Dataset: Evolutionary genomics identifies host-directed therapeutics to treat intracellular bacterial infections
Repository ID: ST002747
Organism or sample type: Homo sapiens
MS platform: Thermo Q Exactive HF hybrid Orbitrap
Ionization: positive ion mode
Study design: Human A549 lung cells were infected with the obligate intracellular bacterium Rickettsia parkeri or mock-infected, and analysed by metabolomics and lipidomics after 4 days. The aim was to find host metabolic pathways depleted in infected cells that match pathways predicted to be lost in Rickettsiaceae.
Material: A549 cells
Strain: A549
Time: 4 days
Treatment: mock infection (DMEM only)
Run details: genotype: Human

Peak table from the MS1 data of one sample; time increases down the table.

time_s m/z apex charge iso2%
515 176.1076 1.6e6 - -
515 106.1023 1.5e6 - -
515 153.1050 1.5e6 - -
515 232.1290 1.2e6 - -
515 325.1901 1.0e6 - -
515 298.1770 6.9e5 - -
515 320.1587 6.5e5 - -
515 366.1394 6.0e5 - -
515 150.0952 5.6e5 - -
515 156.0791 5.6e5 - -
515 190.0636 5.1e5 - -
515 530.2192 4.7e5 - -
515 453.1889 4.2e5 - -
515 175.1023 4.0e5 - -
515 246.1446 3.8e5 - -
515 254.1111 3.5e5 - -
515 488.3189 3.3e5 - -
515 347.1721 2.8e5 - -
515 334.1904 2.3e5 - -
515 87.0632 2.8e6 - -
515 303.2079 1.1e6 - -
515 303.1447 9.5e5 - -
515 247.0578 6.7e5 - -
515 133.0687 6.3e5 - -
515 101.0710 5.3e5 - -
515 193.1315 3.3e5 - -
515 269.0397 3.3e5 - -
515 136.0783 2.6e5 - -
515 86.0570 2.5e5 - -
515 105.0960 2.4e5 - -
516 248.1129 1.0e6 - -
516 291.1182 5.6e5 - -
516 148.0736 4.9e5 - -
516 112.1121 3.7e5 - -
516 663.2348 1.8e6 1 -
516 77.0389 2.7e5 - -
517 198.1236 9.9e5 - -
517 135.0852 5.8e5 - -
517 316.1627 5.8e5 - -
517 259.2794 5.4e5 - -
517 256.9483 4.1e5 - -
517 259.1075 2.5e6 - -
517 184.0732 2.2e6 - -
517 125.0001 1.2e6 - -
517 431.1922 1.0e6 - -
517 64.7772 8.0e5 - -
517 460.2051 7.6e5 - -
517 453.1735 7.2e5 - -
517 284.1062 7.1e5 - -
517 64.7783 5.8e5 - -
517 327.1663 5.7e5 - -
517 218.1499 5.5e5 - -
517 70.0217 5.5e5 - -
517 408.6433 5.3e5 - -
517 278.1606 5.0e5 - -
517 346.0090 4.5e5 - -
517 70.0229 4.0e5 - -
517 210.5796 3.9e5 - -
517 553.1685 2.9e5 - -
518 109.0683 1.4e6 - -
518 221.0185 6.3e5 - -
518 482.1875 6.0e5 - -
518 389.1792 5.7e5 - -
518 74.0964 1.2e6 - -
518 545.3058 7.3e5 - -
518 524.1973 6.5e5 - -
518 228.0687 3.4e5 - -
518 605.2929 3.2e5 - -
519 416.2251 5.4e5 - -
519 502.2156 5.0e5 - -
519 387.2711 4.0e5 - -
519 224.2007 3.1e5 - -
519 405.2088 1.1e6 1 -
519 622.8361 2.8e5 - -
520 63.0634 1.1e6 - -
520 501.2318 6.2e5 - -
520 250.0853 3.1e5 - -
520 621.3357 2.2e6 1 -
520 601.1613 1.9e6 1 -
520 60.0445 9.5e5 - -
520 91.0581 7.4e5 - -
520 88.0393 6.5e5 - -
520 108.0624 5.7e5 - -
520 472.2399 4.8e5 - -
520 347.1923 3.8e5 - -
520 258.0385 3.8e5 - -
520 305.1564 3.2e5 - -
520 86.0792 2.6e5 - -
520 230.1134 1.9e6 - -
520 427.1192 1.3e6 1 -
520 430.1380 1.2e6 1 -
520 473.1769 6.2e5 - -
520 468.1460 4.6e5 - -
520 229.1182 3.8e5 - -
520 339.1034 3.7e5 - -
520 180.1594 3.4e5 - -
520 134.0811 3.4e5 - -
520 194.0448 3.4e5 - -
520 540.1664 2.9e5 - -
521 665.1280 2.5e6 1 -
521 304.0659 1.2e6 - -
521 660.1725 7.2e5 1 -
521 276.0711 4.3e5 - -
521 80.5178 3.4e5 - -
521 366.0405 3.2e5 - -
521 202.0707 3.0e5 - -
521 286.0555 2.7e5 - -
521 61.0313 2.6e5 - -
521 565.1984 2.6e5 - -
521 609.3070 2.4e5 - -
521 196.1798 2.3e5 - -
521 276.1551 1.6e6 1 -
521 255.1450 1.5e6 1 -
521 621.8370 1.4e6 - -
521 350.1211 1.1e6 - -
521 258.1443 7.5e5 - -
521 120.0655 5.6e5 - -
521 566.1819 4.3e5 - -
521 350.1019 4.0e5 - -
521 512.1720 3.8e5 - -
521 366.2131 2.9e5 - -
521 258.0612 2.8e5 - -
521 297.1079 2.3e5 - -
522 214.0770 4.5e5 - -
522 351.1127 3.6e5 - -
522 430.2294 3.1e5 - -
523 106.0862 1.5e6 1 -
523 590.3136 3.9e5 - -
523 361.1979 6.1e5 - -
523 359.2650 4.9e5 - -
523 457.1118 3.5e5 - -
523 171.0051 2.7e5 - -
523 104.0705 2.7e5 - -
523 196.1590 2.3e5 - -
524 454.1302 2.7e6 1 -
524 87.0553 1.2e6 - -
524 116.0342 7.9e5 - -
524 322.1058 6.1e5 - -
524 155.0426 4.2e5 - -
524 329.2057 3.5e5 2 -
524 360.0325 2.3e5 - -
524 77.0390 2.9e5 - -
525 536.0387 3.4e5 - -
525 70.0652 2.3e5 - -
525 319.1400 1.6e6 1 -
525 114.0913 7.2e5 - -
525 286.1396 3.0e5 - -
525 234.0971 2.8e5 - -
525 91.0543 2.6e5 - -
526 359.2400 1.5e6 1 -
526 252.6391 1.2e6 2 -
526 294.1812 1.2e6 1 -
526 171.0764 1.1e6 - -
526 152.0856 7.0e5 - -
526 332.6922 6.0e5 - -
526 377.2026 4.8e5 - -
526 212.0740 2.9e5 - -
526 357.2494 2.6e5 - -
526 414.2708 2.5e5 - -
526 442.2769 2.3e5 - -
526 85.0478 1.8e6 - -
526 149.0576 1.7e6 - -
526 472.1489 1.7e6 1 -
526 192.9872 8.7e5 - -
526 131.0338 8.1e5 - -
526 302.1344 7.8e5 - -
526 132.0624 7.1e5 - -
526 423.7284 7.0e5 2 -
526 200.1029 5.9e5 - -
526 85.0284 5.3e5 - -
526 136.0617 5.3e5 - -
526 295.1133 3.8e5 - -
526 107.0864 3.6e5 - -
526 148.5680 3.5e5 - -
526 525.7732 3.3e5 - -
526 80.0495 3.3e5 - -
526 628.3294 3.3e5 - -
526 147.5553 3.0e5 - -
526 318.0584 3.0e5 - -
526 274.1397 2.8e5 - -
526 174.0954 2.8e5 - -
526 333.1766 2.7e5 - -
526 379.2090 2.7e5 - -
526 77.0389 2.6e5 - -
526 104.0675 2.4e5 - -
526 96.2806 2.4e5 - -
527 304.1501 4.6e5 - -
527 158.0811 3.4e5 - -
527 100.0757 2.3e6 - -
527 202.0710 3.2e5 - -
527 706.0362 2.4e5 - -
528 493.2785 4.5e5 - -
528 362.9851 4.3e5 - -
528 787.4755 4.4e5 2 -
528 316.1153 4.3e5 - -
528 474.2870 2.6e5 - -
528 192.0241 2.6e5 - -
529 472.9430 1.4e6 - -
529 74.0964 1.3e6 - -
529 201.0870 1.3e6 - -
